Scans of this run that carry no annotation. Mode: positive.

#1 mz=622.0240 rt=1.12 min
104.9825:15 107.9683:11 226.9081:9 227.9863:11 249.9395:18 267.9402:15 268.9811:14 270.9214:34 272.9312:16 288.9146:19 289.9242:10 311.9513:12 330.9288:19 331.9486:19 351.9579:11 415.9780:10 429.9355:19 456.0033:16 457.9787:14 476.8401:11 478.0150:18 497.2626:11 539.9059:11 540.0062:15 540.0448:15 541.0309:14 577.1861:12 622.0283:100

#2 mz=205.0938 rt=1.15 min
105.0294:4 117.0710:6 132.0811:7 144.0880:5 146.0603:13 147.0626:6 159.0915:17 160.0895:10 160.9913:7 170.0548:8 178.0418:9 186.9568:8 188.0708:100 189.0762:23 205.0972:33

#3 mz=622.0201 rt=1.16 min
227.9290:15 232.9321:17 245.9332:19 254.9258:19 266.9077:7 287.9505:16 289.9342:9 332.9505:18 333.9470:9 339.0907:16 351.9576:15 353.3900:22 356.7598:26 380.1400:15 391.9669:23 393.9738:15 410.8596:15 413.9453:19 432.1431:9 455.9945:6 456.9944:11 478.9832:25 540.0067:16 558.0137:18 581.2452:14 622.0292:100

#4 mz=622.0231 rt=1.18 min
206.9646:14 228.8952:13 249.0680:16 265.3256:17 287.9404:15 292.9396:15 314.8632:11 314.9727:11 331.9484:16 348.0939:15 351.9912:12 352.9409:14 375.0358:12 388.4672:20 413.9980:12 415.9615:12 446.4006:19 455.9839:15 457.9826:12 476.0014:18 504.8852:13 533.8378:23 534.9473:17 539.9746:12 540.0120:11 566.0634:19 585.0493:15 622.0251:100

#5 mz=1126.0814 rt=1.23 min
125.0256:8 130.0746:8 159.0865:9 170.0604:8 188.0708:72 188.1037:12 189.0397:10 205.0981:100 206.1005:19 225.0696:7 265.9388:8 321.9200:10 453.9382:6 482.9864:8 534.0030:10 658.9710:9 789.3370:7 789.9742:10 821.3683:6 825.2082:7 859.4285:12 888.1965:10 891.4698:8 922.0067:29 922.1949:7 922.9749:13 1112.1045:9 1120.7482:10

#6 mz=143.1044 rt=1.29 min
83.0404:23 84.9550:23 97.0890:19 99.0057:26 107.0843:22 120.9839:14 124.9700:25 125.0190:12 125.0928:51 127.0737:26 143.1060:100

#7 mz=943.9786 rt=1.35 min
183.1022:69 274.1861:25 312.0357:94 343.1294:17 451.4854:61 589.0738:83 615.7700:28 648.0924:69 663.6835:42 766.8848:47 774.2871:61 783.1008:64 793.1249:100 812.8874:39 846.5699:64 875.8249:64 929.6038:50 942.4045:78

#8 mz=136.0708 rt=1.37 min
128.0273:8 136.0725:100

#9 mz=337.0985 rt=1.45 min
177.0599:5 179.0662:10 183.1012:11 206.0745:8 206.0945:6 221.1373:8 239.2291:9 245.0581:6 258.8934:8 281.0511:5 293.1474:7 295.2310:10 301.1044:8 301.8997:6 316.8983:6 318.0941:6 319.0930:4 319.2780:7 337.1030:100

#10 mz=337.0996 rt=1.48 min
105.0313:14 167.0921:11 180.1070:10 194.9034:7 206.0944:12 207.0561:9 207.8908:6 225.0875:9 225.1084:9 260.0803:10 277.1418:14 281.8996:12 308.9088:12 335.1706:7 337.1029:100

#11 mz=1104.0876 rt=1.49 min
181.0811:7 183.0979:100 183.8546:5 184.1045:13 187.0411:6 358.8540:9 374.2800:11 752.7487:12 766.8122:8 851.2165:10 934.6369:12 937.1287:10 943.9482:12 943.9929:5 944.0016:7 945.0057:12 946.6080:14 1010.9657:7 1026.0155:15 1041.7742:8

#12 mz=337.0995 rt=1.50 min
136.8800:100 151.1015:61 249.1373:33 259.0956:64 260.0806:64 306.0910:64 311.1814:42 319.2925:70 334.2129:30 335.0216:67

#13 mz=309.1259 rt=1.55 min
101.0573:77 121.1023:100 185.0395:84 205.0382:58 249.1372:77 252.1545:65 252.9837:42 256.9363:84 265.1441:71 276.0160:87 291.8942:71 293.2159:100 307.1755:58 307.2662:97

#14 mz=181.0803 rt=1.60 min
97.9721:60 104.9457:67 116.9697:56 116.9977:81 124.0589:79 131.9598:67 131.9804:44 137.0337:60 141.9563:67 148.9718:56 155.0981:70 157.9724:63 159.9697:100 163.0002:65 177.9828:40

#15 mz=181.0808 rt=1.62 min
97.9687:17 107.9393:5 113.9637:9 131.9714:10 134.9414:6 139.9634:7 141.9542:7 143.9949:8 147.9698:4 149.1203:10 157.9710:15 159.9667:34 177.9660:14 178.0260:6 181.0848:100

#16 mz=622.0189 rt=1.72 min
170.0138:70 204.9757:75 215.0030:47 245.9410:53 284.9340:60 289.0194:55 292.9362:57 312.0039:72 331.0529:55 331.9412:50 333.9179:50 333.9507:62 336.9525:55 393.9660:75 395.9568:80 413.9819:50 416.9654:53 434.9629:50 470.9051:57 475.9688:80 477.9904:62 486.9383:100 513.4232:65 540.0002:78 541.0168:55 542.0040:60 562.4069:57 576.7075:55

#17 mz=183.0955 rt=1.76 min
96.9988:42 100.9391:35 126.0923:42 130.0429:58 131.9758:40 135.9425:40 137.0220:31 137.0966:27 155.0683:36 159.9689:100 165.0519:51 167.0124:31 177.9768:45

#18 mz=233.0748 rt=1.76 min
99.8556:4 101.0592:14 117.0559:25 151.0353:21 152.9552:17 176.9751:17 184.9202:19 187.0222:14 201.8850:23 205.9916:16 213.9238:26 214.0287:22 215.0642:24 233.0784:100

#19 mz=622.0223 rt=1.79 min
168.9689:9 212.8474:12 232.9290:12 246.9165:11 250.9320:9 254.9003:11 269.9354:10 275.9397:10 284.0739:11 292.9190:16 309.9598:14 337.0693:10 349.9590:13 373.9566:10 396.8328:11 417.4655:9 430.8523:15 455.9944:9 464.9514:13 475.9739:9 477.9838:9 493.8973:10 522.7834:11 540.0140:13 592.1175:10 602.0151:10 606.1511:18 622.0303:100

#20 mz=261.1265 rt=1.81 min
98.1061:10 145.0409:12 165.0927:11 181.0597:8 188.0721:13 201.1018:9 220.9359:13 233.0262:10 243.0451:13 243.1600:10 248.9453:15 261.1293:100

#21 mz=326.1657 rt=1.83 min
95.0687:24 95.0842:20 109.0760:24 117.0861:24 145.1033:19 152.0935:28 156.0942:13 163.0420:30 194.0981:26 198.0158:15 211.0586:20 215.0204:16 215.1577:20 238.1984:28 264.1752:15 265.0790:15 272.8553:15 275.0407:22 282.0603:29 282.1406:18 282.1841:20 300.1308:16 306.8473:28 309.1225:15 322.8034:11 326.1706:100

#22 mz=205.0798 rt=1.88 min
147.0014:68 147.0382:100 157.0710:82 163.0419:100 176.0200:79 178.9996:68 181.0088:50 181.9854:55 188.0776:53 188.9690:90 201.2544:76

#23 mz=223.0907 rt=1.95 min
142.0158:5 149.8847:6 156.0619:4 163.0725:7 183.9871:6 214.0928:10 221.0545:7 223.0942:100

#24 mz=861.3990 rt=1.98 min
183.0429:21 184.0328:7 201.0536:9 209.0231:8 209.0554:6 219.0616:14 245.0435:6 251.0733:8 257.1515:5 258.0714:7 268.0964:19 269.0814:10 310.1060:9 311.1066:8 313.1132:7 327.1309:10 329.1137:28 373.1025:11 415.1137:28 450.1780:12 459.1730:12 501.1881:36 502.1932:8 587.2574:100 588.1863:6 588.2623:42 589.2667:11 590.2704:6

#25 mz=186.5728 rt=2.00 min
83.0848:62 87.0809:38 116.8514:23 123.0782:47 124.0833:58 139.0192:45 146.0068:53 148.0521:42 152.0648:60 153.0661:42 157.0037:36 157.0561:79 158.0760:21 160.0275:42 166.0621:100 167.0536:26 169.0854:83 174.0073:23 175.0682:43 176.0227:32 176.0650:53 184.0712:62 185.0164:57

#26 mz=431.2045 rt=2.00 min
101.0653:11 111.0810:22 129.0931:15 131.0487:11 147.0772:25 173.0524:10 183.0470:21 185.0231:15 201.0536:46 202.0520:11 219.0693:14 221.0841:13 223.1558:11 233.0741:15 240.1192:12 251.0993:19 257.1465:100 268.0962:15 268.1324:10 269.0792:13 270.0697:11 275.1631:68 279.0416:10 286.1106:12 329.1109:10 330.1227:15 382.3020:10 397.1834:13

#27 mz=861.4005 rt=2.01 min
257.0990:24 257.1469:19 263.0598:16 268.0933:17 279.0482:33 297.1400:21 310.1178:18 313.1059:29 329.1171:21 331.1144:21 354.0793:20 356.1020:20 378.1547:20 433.1539:16 463.1841:20 501.1809:30 501.2271:22 502.6772:18 523.0978:24 524.7844:20 587.2625:100 588.2694:86 594.1257:22 615.2658:17 638.2337:23 691.4882:21 795.4932:20 817.1055:22

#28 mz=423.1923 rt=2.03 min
123.0319:6 123.0487:12 139.0397:27 140.0553:8 151.0428:9 161.0673:9 165.0265:7 165.0576:6 169.0493:7 175.1310:7 182.0878:8 205.0839:7 207.0620:8 207.0995:9 222.9984:8 223.0519:8 223.0956:100 224.0986:7 225.1103:16 263.0878:7 291.0877:52 292.0943:16 293.1035:7 335.8169:7 337.1356:11 369.1166:7 403.1262:12 405.1800:7

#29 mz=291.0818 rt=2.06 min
91.0576:4 119.0494:7 123.0075:5 123.0442:33 124.0447:5 125.0992:4 134.0245:4 139.0389:100 139.0631:7 140.0444:9 147.0450:7 148.0500:4 151.0386:7 161.0619:7 163.0374:4 165.0553:24 165.1287:5 176.0597:4 179.0716:12 180.0670:4 181.0497:7 189.0536:9 190.0547:4 207.0659:19 249.0251:4 262.0239:4 276.0899:4 291.0858:67

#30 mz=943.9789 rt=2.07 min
182.0903:28 186.0947:17 273.0659:24 332.0790:16 343.0112:16 357.0646:26 357.1286:22 369.0665:19 381.1346:12 396.1073:13 401.0652:23 479.5180:15 480.5040:17 493.9505:12 504.0219:19 519.1653:23 536.5145:12 536.5698:17 569.4135:15 607.1519:13 618.1193:19 652.0322:13 655.0818:22 694.9854:14 767.0720:15 793.0011:14 811.8141:24 943.9916:100

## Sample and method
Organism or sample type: Homo sapiens
Instrument: maXis
Study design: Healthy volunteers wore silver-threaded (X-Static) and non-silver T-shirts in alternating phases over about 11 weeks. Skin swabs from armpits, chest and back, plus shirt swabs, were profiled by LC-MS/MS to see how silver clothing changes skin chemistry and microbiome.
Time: Week 4
Material: skin swab, armpit
Clinical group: healthy
Method: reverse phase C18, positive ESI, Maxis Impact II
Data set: Lululemon clothes study
